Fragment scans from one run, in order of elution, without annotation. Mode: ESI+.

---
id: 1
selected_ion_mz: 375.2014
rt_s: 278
mzs: [105.0742,113.0605,125.1235,133.0670,149.0713,175.1463,179.1032,180.0880,185.0525,209.0521,217.1519,244.1137,247.0097,261.1212,295.1035,305.2192,311.1484,321.2941,339.2140,345.1412,356.2357,357.2067]
intensities: [629,999,796,629,684,481,592,481,574,500,555,555,703,555,629,481,666,592,888,537,537,574]

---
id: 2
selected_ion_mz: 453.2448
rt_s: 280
mzs: [135.1217,163.0799,163.1136,165.0977,173.1385,182.1249,193.0918,197.0822,207.0988,213.1535,216.0871,225.1618,227.1311,245.1042,263.0847,275.1389,304.2046,315.1837,335.1987,433.2322,451.2645,453.2480]
intensities: [181,181,160,166,207,197,160,202,160,191,243,207,197,171,191,217,181,166,228,166,295,999]

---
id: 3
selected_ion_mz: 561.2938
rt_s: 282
mzs: [125.0589,137.1081,175.1349,189.1119,199.0959,213.1107,227.1295,231.1174,249.1426,317.2233,371.1530,373.1840,379.2200,383.2100,385.1870,387.2051,401.2159,525.2701,526.2904,527.3107,543.2806,559.3235]
intensities: [330,395,322,459,330,532,330,459,306,322,548,999,306,387,378,701,596,564,314,532,765,708]

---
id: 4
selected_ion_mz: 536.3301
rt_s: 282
mzs: [104.1065,184.0735,184.8033,192.1134,209.1039,209.1298,225.0780,241.1172,266.1232,267.1584,322.1334,335.2205,365.2490,419.2441,477.2776,518.3311,519.3281,521.3157,533.2609,533.3102,534.3170,536.3264]
intensities: [503,999,262,248,262,248,255,283,262,298,262,276,269,531,312,652,432,269,354,262,283,354]

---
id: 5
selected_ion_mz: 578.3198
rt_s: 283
mzs: [109.0988,123.0825,133.0669,143.1117,151.0766,163.0722,165.0828,176.0329,197.1266,214.1097,219.1128,225.1019,263.1266,300.2124,309.1681,349.2303,417.1423,529.2712,543.3038,557.3148,560.6860,575.3157]
intensities: [597,522,507,656,507,507,507,611,910,522,582,507,507,507,552,656,522,582,999,597,522,716]

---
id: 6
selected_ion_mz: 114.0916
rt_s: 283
mzs: [97.1105,114.0912]
intensities: [222,999]

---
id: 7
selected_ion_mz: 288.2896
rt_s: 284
mzs: [106.0849,107.0944,113.0591,113.0972,123.0845,127.0756,143.1139,145.1053,149.1027,151.0764,178.9511,184.0728,195.0335,195.1002,217.1957,235.2040,242.2500,243.1528,246.1369,251.1959,271.2178,288.2888]
intensities: [172,144,172,216,180,230,151,230,223,237,230,165,223,187,137,201,187,208,302,144,165,999]

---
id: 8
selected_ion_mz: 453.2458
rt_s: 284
mzs: [113.0951,140.1043,147.0839,147.1202,180.0316,181.1228,183.1060,187.1087,195.0641,201.1379,201.1576,211.1012,237.1842,248.1437,265.1433,300.1430,356.1525,377.2738,381.1713,432.5255,451.2824,453.2460]
intensities: [116,128,132,128,132,116,148,124,136,120,140,116,124,136,116,132,148,116,152,140,201,999]

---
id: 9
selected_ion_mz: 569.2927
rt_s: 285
mzs: [95.0860,99.0452,149.0955,155.0555,179.1057,211.0897,227.1261,231.1232,245.1391,281.1221,297.1868,307.1948,381.1889,395.2048,409.2201,410.2238,423.1956,448.7406,535.2758,549.3019,567.3092,569.2904]
intensities: [74,111,72,79,83,137,177,131,98,92,74,72,159,116,122,76,137,92,81,83,135,999]

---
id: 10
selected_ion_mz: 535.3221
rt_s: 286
mzs: [115.0413,184.0743,185.0753,197.1026,241.1418,249.1518,267.1613,277.1838,293.2041,345.1631,369.1105,373.1926,420.2767,500.3105,501.3332,517.2869,518.3242,519.3284,533.2421,533.3022,533.3973,535.3225]
intensities: [196,624,190,232,214,262,244,226,208,214,202,196,196,351,196,202,529,220,196,589,208,999]

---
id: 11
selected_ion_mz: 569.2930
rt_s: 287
mzs: [109.0613,121.1020,125.0945,127.1116,143.1045,151.1231,163.1764,169.1225,193.0778,211.0724,227.1361,245.1382,276.1504,323.1992,334.6736,410.2401,451.2617,553.2459,555.2792,566.3795,567.3223,569.2928]
intensities: [116,110,176,116,106,129,116,120,120,153,120,136,120,183,123,120,126,120,116,123,488,999]

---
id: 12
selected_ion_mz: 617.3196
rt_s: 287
mzs: [123.0891,190.1201,205.1258,227.1275,228.1297,273.1273,276.1504,277.1010,312.2100,314.1730,333.2058,386.1372,393.1955,397.2191,409.1759,411.1987,415.2311,431.2470,581.2983,582.2957,615.3066,615.3405]
intensities: [382,330,321,842,443,313,339,330,330,313,330,321,634,356,460,669,678,408,999,417,391,339]

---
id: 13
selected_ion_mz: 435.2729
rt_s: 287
mzs: [83.0458,125.0989,143.1093,173.0597,191.0658,201.0872,218.0969,227.0721,236.1739,247.0252,251.1583,264.2422,343.6590,354.2536,371.1681,390.2374,415.2251,418.2577,422.7248,433.2136,433.2582,435.2741]
intensities: [201,171,196,186,151,196,156,161,156,191,151,181,166,211,166,151,331,186,151,256,281,999]

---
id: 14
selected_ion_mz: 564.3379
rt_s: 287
mzs: [137.0987,149.1007,171.1031,180.0906,189.1256,193.1525,251.1259,257.0469,269.2216,275.1339,322.2083,347.1768,359.2021,379.6878,392.2319,392.3015,402.2285,407.1387,475.3293,529.2966,549.2622,561.3326]
intensities: [471,514,514,471,457,443,500,485,471,471,757,471,514,485,614,828,500,457,500,500,557,999]

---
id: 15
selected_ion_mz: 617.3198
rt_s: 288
mzs: [139.0720,149.0613,167.0700,175.0950,189.1121,227.1294,247.0875,305.1351,317.1518,411.1971,415.2312,427.2306,430.2174,445.2411,501.2905,519.3282,581.2509,581.3003,599.3500,601.3097,603.3849,615.3093]
intensities: [318,345,592,521,521,575,345,345,469,557,999,362,327,566,477,442,362,336,380,371,389,477]

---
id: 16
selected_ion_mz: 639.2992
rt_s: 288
mzs: [109.0674,137.0939,209.0776,209.1104,227.1274,277.1836,277.2134,283.1569,309.0892,366.1928,401.2156,407.1981,424.1914,437.2124,459.7542,469.1920,575.6661,625.3050,636.2786,636.3911,637.3553,639.3027]
intensities: [199,217,205,292,484,205,199,230,248,223,223,205,199,230,242,279,205,242,230,279,304,999]

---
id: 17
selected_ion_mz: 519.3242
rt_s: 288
mzs: [95.0452,100.0804,121.1128,123.0801,214.1152,243.1279,245.0756,275.1119,329.1982,334.1852,335.1725,344.1793,353.1670,365.2129,442.7404,499.2861,501.3255,502.3612,516.2935,517.2788,517.3104,519.3250]
intensities: [263,263,287,410,248,263,279,310,263,310,372,256,271,271,302,271,271,318,287,999,565,837]

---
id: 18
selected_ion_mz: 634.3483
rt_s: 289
mzs: [93.0732,123.0779,165.0923,175.0585,189.0942,189.1147,210.0751,227.1136,229.1322,232.1193,243.1279,245.1505,293.1391,304.1376,349.1576,351.1826,353.1483,403.2352,410.2194,479.3142,599.2909,615.3799]
intensities: [456,493,419,395,851,407,432,456,999,419,395,419,444,407,666,469,542,469,432,407,395,530]

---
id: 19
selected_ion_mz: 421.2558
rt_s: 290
mzs: [111.0775,113.0571,128.0767,149.0882,187.1415,189.0397,226.1129,227.1262,231.0991,267.1507,271.0742,273.0977,297.1664,319.1023,320.1953,366.3153,374.1667,383.2507,404.2625,419.2685,419.7452,421.2536]
intensities: [121,105,109,137,113,117,137,121,129,113,109,129,125,133,113,109,113,109,117,203,113,999]

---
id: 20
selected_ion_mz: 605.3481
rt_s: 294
mzs: [143.1079,145.1126,189.1096,209.0803,213.1126,227.1283,245.1357,275.1584,349.1891,369.2291,370.2278,383.2035,387.2403,399.2131,414.2607,567.3447,569.2985,570.3027,587.3373,588.3127,603.3571,605.3474]
intensities: [491,339,660,500,372,999,491,517,466,449,423,618,432,508,398,364,356,449,626,381,652,643]

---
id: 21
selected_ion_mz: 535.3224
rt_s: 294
mzs: [95.0511,119.0855,127.1161,138.1008,151.1132,151.9860,189.0917,213.0995,277.1838,298.1454,298.6786,319.1760,357.1681,359.2128,363.1811,388.2099,461.3188,519.3145,533.2721,533.3085,533.3574,535.3219]
intensities: [159,145,145,145,164,164,150,195,173,154,154,154,154,186,213,182,164,200,182,304,254,999]

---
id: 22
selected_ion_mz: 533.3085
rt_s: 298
mzs: [142.1223,149.1271,171.1526,181.1183,183.1032,191.1457,217.1509,245.1409,249.1519,275.1255,293.1258,293.2315,317.1629,321.2082,385.1555,393.1777,423.1999,431.2346,432.2153,448.2557,531.2977,533.3050]
intensities: [260,252,344,285,319,311,285,378,504,252,277,252,269,252,319,369,269,269,311,302,285,999]

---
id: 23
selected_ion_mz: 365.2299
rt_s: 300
mzs: [165.0924,169.9691,177.1257,201.2057,207.0985,207.1444,227.2071,235.0697,259.0462,263.1328,265.1314,281.0899,303.1870,316.1599,320.1489,329.2211,333.1487,333.1960,341.1788,363.2111,363.6823,365.2336]
intensities: [193,227,210,327,336,252,210,201,210,252,319,260,235,311,227,235,252,210,319,403,235,999]

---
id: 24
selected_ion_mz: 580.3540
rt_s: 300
mzs: [95.0511,123.0426,195.1337,206.1338,260.2142,275.1320,283.1504,321.1705,335.1765,335.2166,361.2006,381.1948,411.3109,419.1994,423.3309,463.2577,562.3496,577.2444,577.3447,578.3094,578.3408,580.3481]
intensities: [414,694,390,463,390,414,402,475,390,487,390,853,536,463,402,548,426,487,999,500,512,475]

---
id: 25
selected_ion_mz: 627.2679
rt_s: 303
mzs: [142.0936,167.1019,183.1068,189.1124,201.1293,213.1118,231.1321,239.0833,307.1910,319.2193,439.1642,440.1649,441.2141,447.3055,453.1790,566.3694,610.2627,624.3398,625.3135,625.3659,625.4009,627.2694]
intensities: [173,168,173,218,228,282,188,168,247,247,173,213,178,173,173,193,203,173,213,198,188,999]

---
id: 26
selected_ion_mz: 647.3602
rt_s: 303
mzs: [171.1042,189.1148,197.1180,215.1243,217.1183,227.1274,228.1319,245.1337,245.1910,253.1411,347.1821,397.2205,415.2332,441.2465,442.2585,457.2480,459.2554,593.3216,611.3350,629.3627,645.3505,647.3593]
intensities: [209,367,223,511,205,999,265,460,205,214,223,242,585,321,302,200,325,200,251,321,218,279]

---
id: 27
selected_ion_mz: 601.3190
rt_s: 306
mzs: [125.0970,133.0990,155.1052,171.0965,175.0723,189.1109,205.1241,227.1286,228.1314,326.6814,397.2225,398.2303,410.2327,413.2167,414.2146,425.2631,512.2971,583.3134,585.3278,587.3488,598.3318,599.3329]
intensities: [311,204,193,183,199,247,183,714,247,210,226,188,236,709,220,317,215,833,247,220,999,478]

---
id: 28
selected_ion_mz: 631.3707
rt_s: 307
mzs: [91.0541,107.0842,109.1029,111.0859,125.1007,177.0966,227.1248,245.1378,267.2744,369.2272,382.2688,385.2376,443.2703,471.1946,471.2602,473.2649,475.2425,496.2387,596.8338,613.3472,614.3551,629.3402]
intensities: [321,321,365,408,426,374,999,408,339,374,460,469,547,339,513,513,339,365,434,417,382,339]

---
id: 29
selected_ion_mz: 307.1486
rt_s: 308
mzs: [125.1004,153.0918,153.1322,161.1020,168.0429,180.0745,185.0984,189.1183,199.0631,207.1644,209.0432,217.1772,222.1001,227.0601,235.0926,245.0695,246.0820,258.8731,263.0754,291.1942,296.1646,298.1454]
intensities: [424,293,323,313,272,293,282,353,272,303,615,323,272,474,303,999,384,272,484,696,293,333]

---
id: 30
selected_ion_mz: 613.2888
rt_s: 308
mzs: [137.0101,153.0140,189.1355,227.0601,263.0756,285.1848,294.1426,305.2015,307.1494,309.1420,351.2202,375.1902,388.2335,406.1721,425.1826,426.1863,451.2583,580.3154,597.3292,611.3002,611.3420,613.2885]
intensities: [246,234,208,298,363,221,240,409,246,221,240,240,272,292,506,272,221,214,415,448,500,999]

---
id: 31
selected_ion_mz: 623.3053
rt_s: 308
mzs: [121.1042,141.0701,221.0773,227.1284,227.1631,245.1413,255.0392,275.1650,290.9272,313.2488,333.1584,335.1546,381.1987,398.2204,423.2008,436.2654,449.2030,569.3686,581.3137,621.3567,621.3652,623.3063]
intensities: [306,279,333,297,297,576,306,297,333,297,279,351,324,279,342,288,369,306,288,504,468,999]

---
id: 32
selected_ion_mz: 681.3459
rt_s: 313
mzs: [135.0799,155.0754,159.0762,167.1046,184.0733,209.0980,209.1412,227.1652,247.1692,253.1885,437.2193,438.1960,449.3061,465.1293,478.2515,505.3388,557.3286,561.4781,606.3880,637.2793,679.3637,681.3484]
intensities: [196,185,191,191,323,191,191,185,196,231,196,254,202,196,191,214,202,191,196,202,277,999]

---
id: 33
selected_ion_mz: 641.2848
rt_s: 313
mzs: [97.0811,201.1408,218.1615,227.0554,227.0901,227.1302,228.1495,241.0645,245.0695,246.0724,264.0803,319.1025,402.2205,437.1952,453.1804,454.1824,464.3069,471.1906,503.3084,623.4012,625.4219,641.2844]
intensities: [107,114,114,214,110,477,146,114,292,114,146,123,110,114,298,211,120,324,114,130,146,999]

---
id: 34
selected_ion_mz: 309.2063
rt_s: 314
mzs: [91.0536,95.0414,95.0860,109.0987,151.1499,167.1046,206.8091,207.1393,208.1344,225.1107,227.0690,229.2107,231.2140,233.1500,245.2044,255.1684,273.1828,286.1575,290.2109,291.1904,307.1934,309.2108]
intensities: [373,386,320,413,333,360,333,333,719,373,426,333,360,333,400,440,586,599,333,999,360,746]

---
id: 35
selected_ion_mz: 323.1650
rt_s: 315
mzs: [105.0680,125.0656,151.0746,161.0592,176.0618,176.0848,185.0985,187.1102,189.0951,212.0854,221.1574,229.1272,243.1090,245.0697,259.1136,259.1690,287.1640,305.1722,321.1673,321.2063,321.2404,323.1661]
intensities: [111,121,139,125,114,572,118,125,139,125,114,114,135,132,118,194,135,139,198,114,111,999]

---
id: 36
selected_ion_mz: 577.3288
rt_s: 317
mzs: [97.0694,100.0826,172.0919,177.0941,181.1212,189.1149,227.1277,241.0864,245.1884,268.1642,291.1442,335.1769,335.2112,365.1312,369.2220,409.2126,474.2450,539.3348,557.3303,574.2962,575.3220,577.3342]
intensities: [294,581,256,263,248,333,465,263,418,263,364,341,294,294,426,294,271,341,767,271,263,999]

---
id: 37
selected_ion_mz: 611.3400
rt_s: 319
mzs: [95.0843,113.0594,167.1101,189.1120,191.1818,227.1235,243.0417,250.1026,251.1209,258.1213,259.1333,273.1937,355.2032,407.2815,424.2530,439.3165,451.6783,515.2864,593.3711,609.3220,609.8367,611.3412]
intensities: [104,114,134,359,104,275,104,107,154,121,131,101,107,107,141,117,104,121,114,382,107,999]

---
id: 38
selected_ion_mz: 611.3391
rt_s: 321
mzs: [192.0842,214.0604,227.1302,231.1297,265.2016,268.1415,273.1409,281.1572,337.1780,380.2590,423.2339,435.2421,439.3205,453.2751,455.1341,462.7451,579.3167,595.3066,595.3243,608.3362,609.3100,611.3404]
intensities: [243,218,352,211,218,218,301,230,218,224,314,230,224,218,243,250,250,243,230,250,218,999]

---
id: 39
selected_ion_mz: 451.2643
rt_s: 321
mzs: [95.0862,97.1028,137.0989,159.1619,160.1332,167.1049,168.0786,187.1527,201.1666,207.0788,211.0930,229.1026,250.1056,263.1624,263.1929,264.1648,305.1617,345.0194,386.2003,449.2454,449.2877,451.2657]
intensities: [241,200,214,241,214,200,200,207,269,214,482,234,207,489,255,317,200,234,241,338,413,999]

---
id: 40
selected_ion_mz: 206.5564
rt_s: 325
mzs: [105.0328,106.0372,121.0690,147.1152,160.9907,161.0185,178.9984,180.0609,183.1175,189.1627,195.0473,197.0046]
intensities: [999,313,262,178,415,220,229,161,203,127,517,178]

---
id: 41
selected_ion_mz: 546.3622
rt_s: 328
mzs: [83.0512,93.0714,151.1157,165.0924,175.0775,203.1170,217.1449,235.1582,241.0675,251.1708,271.2413,278.0764,279.1634,307.1529,337.0985,383.2271,385.1749,472.7796,473.3080,490.3778,527.3390,543.3134]
intensities: [524,524,590,934,508,508,590,573,491,639,540,524,606,557,524,573,590,639,590,524,966,999]

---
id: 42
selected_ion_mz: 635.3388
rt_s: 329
mzs: [117.0946,165.0925,181.1281,185.1392,189.1219,213.1114,214.1039,220.1369,223.1313,249.1109,293.1805,319.2184,337.1047,355.2477,371.2488,390.3005,401.1925,463.2460,555.1589,633.3579,633.4223,635.3395]
intensities: [91,96,99,91,121,91,91,102,96,228,96,157,245,91,102,96,99,96,102,278,105,999]

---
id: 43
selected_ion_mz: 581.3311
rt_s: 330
mzs: [109.0718,125.0964,127.1050,175.1515,179.1458,256.1825,301.1759,349.1224,381.2029,405.2138,421.2237,422.2420,444.2048,455.2229,473.2175,509.3133,546.1957,579.2241,579.2894,579.3342,579.3957,581.3274]
intensities: [242,236,199,248,205,230,236,199,199,254,298,236,217,217,211,379,205,223,273,484,329,999]

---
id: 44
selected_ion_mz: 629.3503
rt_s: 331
mzs: [165.0669,167.1164,171.1084,187.1099,189.1115,227.1297,253.1461,319.1558,370.2058,387.2440,397.2160,415.2338,441.2498,442.2561,494.2623,593.3367,596.3450,611.3484,612.3392,613.3400,614.3621,627.3431]
intensities: [295,280,265,310,605,734,999,280,333,295,379,636,704,325,288,469,288,605,409,310,340,318]

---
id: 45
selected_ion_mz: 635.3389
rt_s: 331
mzs: [139.1138,227.0633,233.1381,249.1072,277.1662,293.2112,333.1987,335.2034,337.1102,338.1145,351.2167,355.1427,363.2080,409.2229,415.2408,430.7677,445.2547,447.2308,617.3537,633.3602,633.4442,635.3405]
intensities: [246,239,232,572,232,246,405,239,470,246,384,282,333,326,253,340,275,239,282,912,391,999]

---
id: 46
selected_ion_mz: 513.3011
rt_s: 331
mzs: [109.1006,122.1079,139.0269,149.0470,159.0864,179.1512,207.1359,223.1402,249.1080,268.0988,268.1706,289.1943,328.1951,351.1645,378.1529,413.2265,467.2621,468.2648,487.3093,510.2666,511.3393,513.3009]
intensities: [305,313,290,282,275,290,229,229,229,275,236,297,229,236,229,259,640,282,282,297,480,999]

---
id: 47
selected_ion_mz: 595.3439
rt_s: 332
mzs: [95.0842,145.1056,149.0883,161.0972,185.0905,213.1376,219.1777,227.1272,241.1085,255.1413,258.1338,281.2104,318.1392,320.1742,343.1942,355.1827,407.2351,435.2434,488.8890,560.3184,593.3476,595.3445]
intensities: [124,124,136,152,152,124,132,180,124,152,152,132,148,144,136,136,169,140,132,132,177,999]

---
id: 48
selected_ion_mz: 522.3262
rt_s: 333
mzs: [93.0715,105.0314,106.0461,127.1679,137.0965,143.1046,149.0606,189.1138,202.1251,235.0486,267.1639,268.1772,286.1073,293.1032,337.1302,360.2745,361.2632,361.2795,435.6880,502.3244,503.3804,519.3268]
intensities: [343,323,578,353,343,313,999,372,313,313,431,382,343,754,578,920,333,333,333,323,656,460]

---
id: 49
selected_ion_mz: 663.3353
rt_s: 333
mzs: [91.0575,95.0492,125.1012,167.1046,197.1195,215.1482,223.1247,227.1275,247.1441,249.1085,263.1039,302.1407,398.7095,436.2448,437.2163,457.2474,475.2310,477.2982,483.3025,644.4257,661.3607,663.3337]
intensities: [53,45,48,105,48,53,53,77,45,205,62,50,58,48,65,50,115,53,62,64,62,999]

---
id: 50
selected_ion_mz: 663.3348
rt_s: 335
mzs: [111.0774,161.0995,187.1333,194.0891,202.1390,207.1042,213.1258,223.1132,227.1301,331.1525,333.1414,341.2707,365.1978,373.2233,467.3264,487.3199,624.4380,625.3688,647.3650,661.3228,661.3927,663.3354]
intensities: [184,205,200,216,178,184,351,178,211,200,232,227,194,292,248,270,248,200,232,189,356,999]

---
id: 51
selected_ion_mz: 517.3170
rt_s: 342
mzs: [98.1120,104.1077,173.1175,184.0733,206.1226,216.1544,240.1348,249.0231,269.1302,307.1942,329.2096,333.2063,337.2728,398.2276,407.2059,418.2371,433.2553,447.1940,481.2790,502.3317,515.3235,517.3096]
intensities: [344,688,529,999,277,277,294,277,344,353,302,302,411,327,353,277,403,294,596,596,697,814]

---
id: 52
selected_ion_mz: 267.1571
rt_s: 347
mzs: [111.0879,113.0591,125.1033,136.0862,155.0554,166.1379,172.0968,191.0959,211.0404,215.1772,223.1012,223.1339,249.1171,249.1423,249.1894,249.2208,258.1365,263.0293,267.1574]
intensities: [66,158,151,204,237,223,151,151,197,164,177,138,164,145,171,118,177,118,999]

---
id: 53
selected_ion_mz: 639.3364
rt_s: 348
mzs: [119.0854,135.1122,169.1030,179.1083,199.1095,225.1226,227.1229,231.2170,239.1256,269.1659,283.2030,327.2213,331.1898,411.2569,435.3241,441.3171,452.3102,453.2360,469.2354,501.2685,637.3577,639.3377]
intensities: [287,260,233,240,274,253,260,246,233,253,356,253,253,226,233,246,246,363,253,226,944,999]

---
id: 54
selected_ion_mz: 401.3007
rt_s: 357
mzs: [95.0860,149.0977,176.1198,181.1609,183.1337,189.0997,189.1609,199.0307,201.1637,213.1110,236.0047,243.0068,243.9297,256.1342,257.0529,277.2532,281.1865,335.1470,383.2893,385.2880,391.2092,401.3045]
intensities: [160,230,199,173,160,166,186,166,160,179,269,173,160,243,211,192,160,250,243,166,211,999]

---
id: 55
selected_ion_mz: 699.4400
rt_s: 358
mzs: [119.0853,155.1471,211.1328,217.1476,223.2201,229.1210,295.1336,347.1857,400.1895,417.2594,511.3341,536.7412,537.3331,559.3464,679.3195,679.4001,681.4355,683.3863,696.4438,697.2974,697.4159,699.4407]
intensities: [79,59,61,61,70,64,63,59,64,64,104,64,86,75,71,88,127,104,79,73,102,999]

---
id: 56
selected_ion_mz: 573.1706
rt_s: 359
mzs: [107.0799,127.1071,155.1374,171.1317,181.0861,201.1634,222.1565,233.0795,234.0876,245.1375,266.1653,313.2771,381.0993,403.1836,419.3209,433.2414,451.1381,485.3459,496.0922,508.3068,566.3633,573.1735]
intensities: [31,31,32,42,33,32,33,49,32,31,31,36,42,31,31,41,34,31,31,37,46,999]

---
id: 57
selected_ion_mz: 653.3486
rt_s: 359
mzs: [123.1222,127.1071,209.1473,229.1565,236.1763,239.1257,263.1943,295.1545,324.2383,353.2287,391.1884,423.3336,439.3177,447.2993,464.3351,533.7610,539.2132,567.8240,614.3831,651.3714,651.4261,653.3511]
intensities: [117,121,129,121,117,212,125,140,121,151,140,151,159,155,121,121,140,140,129,325,148,999]

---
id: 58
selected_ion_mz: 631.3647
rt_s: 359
mzs: [125.0960,137.1360,167.1381,175.0908,227.1278,228.1289,250.1556,255.1315,349.2040,397.2227,415.2296,429.2601,437.3227,443.2658,445.2655,447.2906,453.3126,457.3069,510.3022,613.3578,614.3604,629.2859]
intensities: [370,330,274,306,765,419,330,266,290,572,572,282,274,999,346,314,330,475,346,572,290,274]

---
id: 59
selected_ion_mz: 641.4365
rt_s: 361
mzs: [95.0795,137.1344,199.1127,230.1619,231.1751,259.1300,291.2064,297.1908,297.2183,305.2160,335.2391,375.3007,386.2434,453.2519,469.2994,605.4074,606.4161,610.8351,623.4280,624.4254,639.3746,641.4376]
intensities: [302,999,302,327,285,403,302,437,336,294,420,285,302,294,344,571,294,294,714,781,378,688]

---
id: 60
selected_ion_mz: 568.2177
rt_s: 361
mzs: [111.1217,149.0601,149.1225,152.0698,183.1046,184.0652,189.1112,193.0865,209.0782,227.2106,245.1667,281.1305,295.1242,341.1027,342.0990,364.2833,449.1760,449.2351,556.2956,565.3090,565.3669,566.3684]
intensities: [164,999,190,185,185,185,180,354,174,217,217,190,180,396,174,180,196,169,344,380,238,190]

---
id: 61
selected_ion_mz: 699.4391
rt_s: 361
mzs: [141.0940,169.1189,173.1307,177.0942,189.0865,207.1075,209.1473,211.1508,213.0825,213.1319,227.1492,245.1355,274.1193,277.1780,359.1965,370.2368,397.2233,509.3453,681.4434,696.4373,697.4242,699.4402]
intensities: [134,138,150,134,167,163,138,146,171,163,159,247,134,134,138,138,188,155,255,142,397,999]

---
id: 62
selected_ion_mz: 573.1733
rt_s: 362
mzs: [93.0717,105.0356,127.0760,175.0728,191.1076,227.1318,233.0762,235.1681,245.0267,313.2757,317.1743,337.1125,365.1368,366.1370,369.2516,399.1878,406.2294,455.3427,508.3260,553.3062,553.3690,573.1743]
intensities: [153,153,167,295,187,271,187,187,162,202,148,148,217,148,187,148,148,162,177,157,153,999]

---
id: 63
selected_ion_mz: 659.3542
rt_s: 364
mzs: [123.1178,125.0923,147.1155,173.1345,181.1264,196.1478,249.1510,317.2068,318.2066,319.2263,324.1740,327.3478,365.1353,366.1385,376.1959,466.2641,488.0922,512.8114,544.2938,656.8125,657.3927,657.4513]
intensities: [68,66,66,109,59,68,98,132,71,132,70,64,999,262,62,62,66,61,70,62,78,107]

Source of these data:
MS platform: maXis
Run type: blank
Method: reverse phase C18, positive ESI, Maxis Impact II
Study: Lululemon clothes study
